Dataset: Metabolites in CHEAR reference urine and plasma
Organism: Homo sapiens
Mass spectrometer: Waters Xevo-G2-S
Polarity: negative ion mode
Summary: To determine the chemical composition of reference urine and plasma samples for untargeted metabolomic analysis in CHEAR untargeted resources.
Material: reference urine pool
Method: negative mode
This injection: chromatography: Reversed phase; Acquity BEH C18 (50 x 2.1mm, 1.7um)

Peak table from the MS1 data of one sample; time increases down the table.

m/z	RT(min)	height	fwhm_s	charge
431.033	5.22	3.5e3	12	-
420.997	5.22	3.5e3	12	-
424.053	5.22	3.3e3	11	-
355.004	5.22	3.2e3	16	-
376.101	5.24	2.1e4	5	-
439.080	5.24	1.5e4	9	-
474.070	5.24	1.3e4	5	-
341.109	5.24	6.7e3	8	-
483.074	5.24	6.1e3	6	-
218.907	5.24	4.1e3	11	-
293.020	5.24	3.3e3	10	-
700.168	5.26	5.3e3	5	-
250.997	5.26	3.9e3	11	-
452.997	5.26	3.5e3	16	-
595.004	5.26	3.3e3	12	-
763.187	5.27	1.0e4	7	-
602.133	5.27	8.2e3	8	-
331.001	5.27	4.1e3	21	-
284.997	5.27	4.0e3	8	-
286.989	5.27	4.0e3	12	-
439.003	5.30	7.8e3	12	-
316.987	5.30	4.7e3	21	-
440.999	5.30	4.3e3	16	-
226.994	5.30	4.1e3	26	-
376.991	5.30	3.8e3	11	-
771.201	5.31	1.2e4	6	-
253.033	5.31	7.8e3	5	-
683.080	5.31	6.3e3	4	-
536.982	5.31	5.6e3	10	-
307.005	5.31	4.3e3	9	-
443.006	5.31	3.5e3	14	-
674.245	5.31	3.5e3	8	-
788.217	5.33	2.9e4	5	1
850.128	5.33	1.7e4	7	1
772.215	5.33	1.0e4	5	1
805.233	5.33	8.8e3	6	-
1072.236	5.33	7.6e3	6	-
781.043	5.33	5.0e3	6	-
145.098	5.33	4.3e3	7	-
485.000	5.33	3.7e3	14	-
